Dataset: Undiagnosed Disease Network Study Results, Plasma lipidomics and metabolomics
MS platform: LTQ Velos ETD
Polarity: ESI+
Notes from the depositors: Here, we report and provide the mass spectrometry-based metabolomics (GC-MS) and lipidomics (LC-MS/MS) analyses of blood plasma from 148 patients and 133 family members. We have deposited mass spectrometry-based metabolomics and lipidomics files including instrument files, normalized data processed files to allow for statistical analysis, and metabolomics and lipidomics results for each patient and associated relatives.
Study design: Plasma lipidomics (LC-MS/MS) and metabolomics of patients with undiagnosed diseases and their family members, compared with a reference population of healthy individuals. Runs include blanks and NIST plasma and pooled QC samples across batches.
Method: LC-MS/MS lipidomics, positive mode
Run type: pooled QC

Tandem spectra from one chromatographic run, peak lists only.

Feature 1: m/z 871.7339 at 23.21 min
mass/charge | 492.5204 | 508.4418 | 517.8928 | 565.6160 | 583.8900 | 597.6257 | 633.4042 | 641.4760 | 687.6107 | 688.6465 | 689.7264 | 693.7521 | 746.4774 | 748.3937 | 777.5688 | 811.4763 | 812.5511 | 813.7169 | 825.8056 | 828.6371 | 835.9061 | 837.8776 | 840.9850 | 852.8579 | 853.7272 | 854.7050
I | 5 | 3 | 3 | 4 | 5 | 4 | 9 | 3 | 7 | 100 | 4 | 3 | 5 | 4 | 3 | 9 | 69 | 18 | 8 | 6 | 8 | 6 | 4 | 7 | 17 | 3

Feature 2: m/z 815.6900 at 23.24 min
mass/charge | 184.0611 | 185.0559 | 186.0466 | 797.7424
I | 100 | 28 | 10 | 29

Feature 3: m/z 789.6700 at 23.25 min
mass/charge | 184.0750 | 185.0249 | 770.7383 | 771.7531
I | 100 | 17 | 17 | 7

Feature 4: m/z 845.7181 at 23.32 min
mass/charge | 104.1065 | 184.0731 | 185.0765 | 186.0779 | 254.7199 | 264.2689 | 390.3717 | 430.2976 | 491.7890 | 520.8279 | 521.3273 | 521.8295 | 612.6065 | 613.6100 | 630.6137 | 818.5339
I | 7 | 100 | 13 | 5 | 3 | 7 | 4 | 4 | 4 | 3 | 6 | 6 | 12 | 9 | 4 | 3

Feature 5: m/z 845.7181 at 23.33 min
mass/charge | 184.1524 | 521.2922 | 521.9774 | 530.1743 | 530.9187 | 531.7730 | 607.4382 | 612.7352 | 630.8174 | 631.6929 | 632.6620 | 656.7374 | 662.4858 | 676.0671 | 683.1153 | 753.9927 | 786.5539 | 787.9214 | 802.8198 | 807.0105 | 807.9104 | 809.9868 | 816.1420 | 816.8320 | 827.7014 | 828.6184 | 836.5345 | 837.2646
I | 13 | 5 | 8 | 11 | 14 | 3 | 7 | 4 | 23 | 18 | 3 | 5 | 9 | 5 | 3 | 9 | 9 | 4 | 3 | 7 | 3 | 5 | 40 | 21 | 27 | 5 | 100 | 34

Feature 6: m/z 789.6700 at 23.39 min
mass/charge | 184.0640 | 185.0674 | 186.0207 | 770.8531 | 771.7695
I | 100 | 21 | 4 | 13 | 12

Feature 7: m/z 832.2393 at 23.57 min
mass/charge | 147.0654 | 149.0448 | 167.0553 | 207.0326 | 221.0843 | 225.0428 | 239.0947 | 266.9992 | 281.0508 | 285.0093 | 299.0614 | 326.9651 | 341.0176 | 344.9763 | 355.0698 | 359.0281 | 400.9844 | 415.0363 | 418.9951 | 429.0889
I | 6 | 30 | 5 | 3 | 45 | 17 | 18 | 7 | 42 | 23 | 36 | 5 | 22 | 9 | 100 | 21 | 11 | 25 | 4 | 6

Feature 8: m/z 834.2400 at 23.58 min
mass/charge | 149.0448 | 167.0557 | 221.0842 | 222.0842 | 223.0810 | 225.0429 | 239.0942 | 266.9991 | 281.0508 | 282.0510 | 283.0474 | 285.0094 | 287.0058 | 299.0614 | 300.0617 | 301.0585 | 341.0172 | 342.0173 | 343.0156 | 355.0698 | 356.0703 | 357.0677 | 359.0283 | 360.0276 | 361.0252 | 415.0359 | 416.0377 | 417.0350
I | 53 | 9 | 61 | 14 | 10 | 25 | 24 | 10 | 48 | 16 | 19 | 24 | 11 | 42 | 14 | 16 | 19 | 10 | 12 | 100 | 44 | 63 | 19 | 8 | 12 | 20 | 13 | 19

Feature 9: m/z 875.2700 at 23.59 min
mass/charge | 184.1510 | 427.2683 | 527.4803 | 550.4765 | 564.5973 | 621.8311 | 661.4130 | 692.6556 | 713.7117 | 758.8291 | 795.9724 | 798.7474 | 815.7710 | 816.7150 | 823.8136 | 825.8414 | 833.7976 | 836.8574 | 837.9620 | 844.8583 | 849.9330 | 856.9507 | 857.8369
I | 27 | 5 | 4 | 7 | 4 | 4 | 3 | 13 | 4 | 4 | 4 | 5 | 100 | 61 | 5 | 6 | 4 | 3 | 5 | 13 | 3 | 7 | 24

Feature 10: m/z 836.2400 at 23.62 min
mass/charge | 146.9816 | 149.0447 | 221.0842 | 223.0806 | 281.0508 | 282.0498 | 283.0476 | 285.0092 | 287.0053 | 299.0609 | 301.0576 | 343.0161 | 355.0687 | 356.0708 | 357.0672 | 358.0675 | 652.5997 | 653.6049 | 776.5923 | 777.5936
I | 12 | 7 | 6 | 5 | 4 | 3 | 5 | 3 | 4 | 4 | 4 | 3 | 7 | 8 | 13 | 5 | 100 | 17 | 28 | 5

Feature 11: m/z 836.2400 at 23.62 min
mass/charge | 283.1119 | 355.0739 | 356.0831 | 357.0822 | 358.0722 | 359.0641 | 505.0905 | 652.6920 | 776.6377 | 777.6318
I | 3 | 10 | 9 | 20 | 7 | 6 | 4 | 4 | 100 | 47

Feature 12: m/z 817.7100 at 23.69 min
mass/charge | 184.0536 | 185.0336 | 186.0646 | 693.7130 | 757.5897 | 761.6760 | 798.8239 | 799.8028
I | 100 | 31 | 11 | 4 | 7 | 12 | 4 | 20

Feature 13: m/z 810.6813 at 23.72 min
mass/charge | 146.9818 | 184.0731 | 626.5826 | 627.5873 | 750.5761 | 751.5804
I | 8 | 100 | 31 | 24 | 11 | 11

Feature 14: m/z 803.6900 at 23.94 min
mass/charge | 184.0818 | 185.0623 | 784.7918 | 785.8787
I | 100 | 14 | 13 | 8

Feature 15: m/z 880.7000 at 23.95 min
mass/charge | 184.0286 | 185.0278 | 186.1129 | 593.6044 | 820.7134 | 821.7760
I | 100 | 17 | 4 | 3 | 6 | 4

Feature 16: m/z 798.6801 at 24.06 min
mass/charge | 184.0731 | 185.0767 | 264.2679
I | 100 | 5 | 13

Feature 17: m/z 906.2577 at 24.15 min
mass/charge | 147.0665 | 149.0449 | 160.9090 | 161.1372 | 184.0732 | 207.0305 | 221.0844 | 225.0428 | 239.0940 | 259.2612 | 267.0002 | 281.0508 | 285.0095 | 295.1023 | 299.0608 | 326.9652 | 341.0176 | 344.9745 | 355.0695 | 359.0281 | 384.7031 | 400.9848 | 415.0370 | 418.9964 | 429.0869 | 694.0927 | 747.0048 | 847.9203
I | 5 | 45 | 4 | 4 | 34 | 9 | 64 | 42 | 24 | 4 | 7 | 47 | 28 | 6 | 40 | 5 | 78 | 6 | 100 | 69 | 4 | 14 | 17 | 7 | 33 | 4 | 4 | 4

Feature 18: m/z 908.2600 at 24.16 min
mass/charge | 149.0449 | 221.0845 | 222.0848 | 223.0808 | 225.0430 | 239.0949 | 281.0511 | 282.0514 | 283.0484 | 285.0094 | 299.0617 | 300.0623 | 301.0588 | 341.0179 | 342.0183 | 343.0161 | 355.0701 | 356.0708 | 357.0679 | 359.0283 | 360.0287 | 361.0263 | 400.9846 | 415.0366 | 417.0350 | 429.0888 | 430.0894 | 431.0870
I | 72 | 91 | 21 | 19 | 51 | 32 | 51 | 18 | 18 | 34 | 48 | 16 | 16 | 72 | 32 | 40 | 100 | 49 | 56 | 65 | 31 | 37 | 14 | 17 | 14 | 27 | 17 | 23

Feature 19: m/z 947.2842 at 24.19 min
mass/charge | 500.6556 | 548.6714 | 606.6872 | 623.5736 | 634.8034 | 635.5301 | 705.4618 | 788.6896 | 791.9609 | 801.9418 | 815.9684 | 817.8499 | 837.8837 | 840.7836 | 842.5914 | 844.5410 | 865.1542 | 885.9756 | 886.9271 | 888.0550 | 888.9677 | 889.8054 | 897.8947 | 903.0519 | 911.1514 | 911.9647 | 928.8943 | 929.9048
I | 17 | 32 | 18 | 30 | 25 | 25 | 15 | 20 | 21 | 17 | 100 | 18 | 40 | 18 | 20 | 21 | 26 | 17 | 74 | 30 | 39 | 53 | 16 | 18 | 18 | 43 | 65 | 45

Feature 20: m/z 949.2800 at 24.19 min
mass/charge | 330.0923 | 415.1721 | 433.4411 | 475.2874 | 477.3738 | 603.7054 | 605.1448 | 664.4792 | 766.0099 | 807.9369 | 810.6070 | 817.8854 | 820.6255 | 837.7482 | 838.7166 | 848.3999 | 863.8522 | 888.9316 | 889.7242 | 890.5388 | 897.6008 | 910.8427 | 913.8370 | 918.5114 | 919.3198 | 930.7200 | 931.8944 | 933.0380
I | 23 | 24 | 29 | 22 | 22 | 31 | 31 | 23 | 21 | 25 | 26 | 25 | 32 | 72 | 44 | 30 | 100 | 34 | 61 | 50 | 48 | 25 | 41 | 27 | 31 | 47 | 73 | 40

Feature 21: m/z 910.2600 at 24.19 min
mass/charge | 149.0447 | 221.0842 | 222.0840 | 223.0808 | 225.0431 | 226.0421 | 227.0381 | 239.0952 | 281.0504 | 282.0507 | 283.0473 | 285.0089 | 287.0049 | 299.0614 | 300.0623 | 301.0583 | 341.0174 | 342.0169 | 343.0156 | 355.0694 | 356.0698 | 357.0674 | 358.0679 | 359.0303 | 360.0282 | 361.0259 | 362.0267 | 431.0873
I | 93 | 95 | 38 | 47 | 56 | 20 | 26 | 37 | 54 | 30 | 47 | 39 | 26 | 50 | 23 | 41 | 61 | 48 | 79 | 77 | 57 | 100 | 32 | 42 | 47 | 69 | 29 | 36

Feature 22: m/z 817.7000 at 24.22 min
mass/charge | 184.0827 | 185.0643 | 186.0625 | 798.7151 | 799.7949
I | 100 | 26 | 10 | 5 | 27

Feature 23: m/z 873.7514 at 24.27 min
mass/charge | 309.3452 | 427.4123 | 519.1794 | 556.9584 | 590.4651 | 599.5768 | 634.6306 | 635.4886 | 690.0239 | 690.7417 | 691.7139 | 741.7323 | 743.6061 | 785.9635 | 813.7518 | 814.7231 | 815.7120 | 820.1548 | 828.9622 | 837.7882 | 838.8264 | 839.7431 | 843.6929 | 844.8320 | 854.7543 | 855.8451 | 856.7534 | 864.6456
I | 8 | 8 | 6 | 6 | 7 | 6 | 14 | 28 | 22 | 19 | 8 | 6 | 6 | 10 | 12 | 25 | 16 | 6 | 6 | 46 | 9 | 9 | 8 | 13 | 31 | 100 | 22 | 6

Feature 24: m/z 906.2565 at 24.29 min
mass/charge | 124.9997 | 149.0447 | 184.0731 | 185.0767 | 207.0319 | 221.0841 | 225.0427 | 239.0945 | 266.9986 | 281.0507 | 285.0089 | 299.0612 | 341.0173 | 355.0695 | 359.0279 | 400.9845 | 415.0363 | 429.0876
I | 4 | 17 | 100 | 11 | 4 | 25 | 14 | 9 | 3 | 17 | 10 | 14 | 26 | 38 | 27 | 7 | 7 | 13

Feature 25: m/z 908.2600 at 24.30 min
mass/charge | 104.1064 | 149.0447 | 166.0621 | 184.0731 | 221.0843 | 222.0842 | 223.0809 | 225.0428 | 239.0948 | 279.1462 | 281.0504 | 285.0090 | 299.0612 | 300.0629 | 301.0569 | 341.0167 | 342.0175 | 343.0164 | 355.0693 | 356.0698 | 357.0676 | 359.0282 | 360.0284 | 361.0261 | 415.0357 | 429.0905 | 431.0867 | 633.3866
I | 11 | 39 | 11 | 100 | 58 | 11 | 11 | 33 | 19 | 81 | 34 | 18 | 31 | 11 | 10 | 48 | 21 | 22 | 66 | 27 | 31 | 46 | 20 | 21 | 13 | 13 | 13 | 10

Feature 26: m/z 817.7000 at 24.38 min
mass/charge | 184.0956 | 185.0813 | 186.0673 | 799.8216
I | 100 | 25 | 8 | 31

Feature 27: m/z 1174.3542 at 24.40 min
mass/charge | 100.0968 | 167.2015 | 237.0788 | 244.3006 | 249.0966 | 264.0320 | 276.2407 | 276.8808 | 318.1172 | 412.2012 | 458.0367 | 525.0570 | 616.6464 | 654.6071 | 655.6124 | 760.8460 | 778.6092 | 779.6208 | 787.4771 | 1043.5269 | 1087.7736
I | 4 | 3 | 100 | 4 | 3 | 3 | 4 | 4 | 3 | 3 | 4 | 4 | 4 | 8 | 4 | 4 | 6 | 6 | 3 | 4 | 4

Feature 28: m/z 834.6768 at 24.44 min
mass/charge | 654.6171 | 834.6795
I | 1 | 100

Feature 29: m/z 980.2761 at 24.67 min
mass/charge | 147.0655 | 149.0448 | 167.0553 | 207.0319 | 209.0110 | 221.0842 | 225.0428 | 239.0946 | 266.9989 | 281.0507 | 285.0092 | 295.1030 | 299.0614 | 324.9865 | 326.9654 | 341.0176 | 344.9759 | 355.0697 | 359.0280 | 400.9847 | 415.0362 | 418.9957 | 429.0883 | 460.9527 | 475.0009
I | 13 | 79 | 14 | 13 | 4 | 99 | 62 | 34 | 12 | 96 | 37 | 8 | 88 | 4 | 10 | 91 | 22 | 100 | 87 | 18 | 52 | 6 | 24 | 5 | 9

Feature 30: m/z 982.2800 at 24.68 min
mass/charge | 147.0658 | 149.0447 | 167.0556 | 221.0843 | 222.0842 | 223.0812 | 225.0430 | 239.0946 | 281.0506 | 282.0513 | 283.0467 | 285.0097 | 299.0612 | 300.0630 | 301.0584 | 341.0173 | 342.0176 | 343.0154 | 355.0697 | 356.0713 | 357.0675 | 359.0275 | 360.0281 | 361.0256 | 415.0371 | 416.0349 | 417.0349 | 429.0876
I | 19 | 100 | 15 | 86 | 21 | 15 | 60 | 31 | 85 | 31 | 14 | 28 | 77 | 25 | 27 | 64 | 31 | 28 | 67 | 36 | 30 | 57 | 27 | 27 | 30 | 21 | 20 | 16
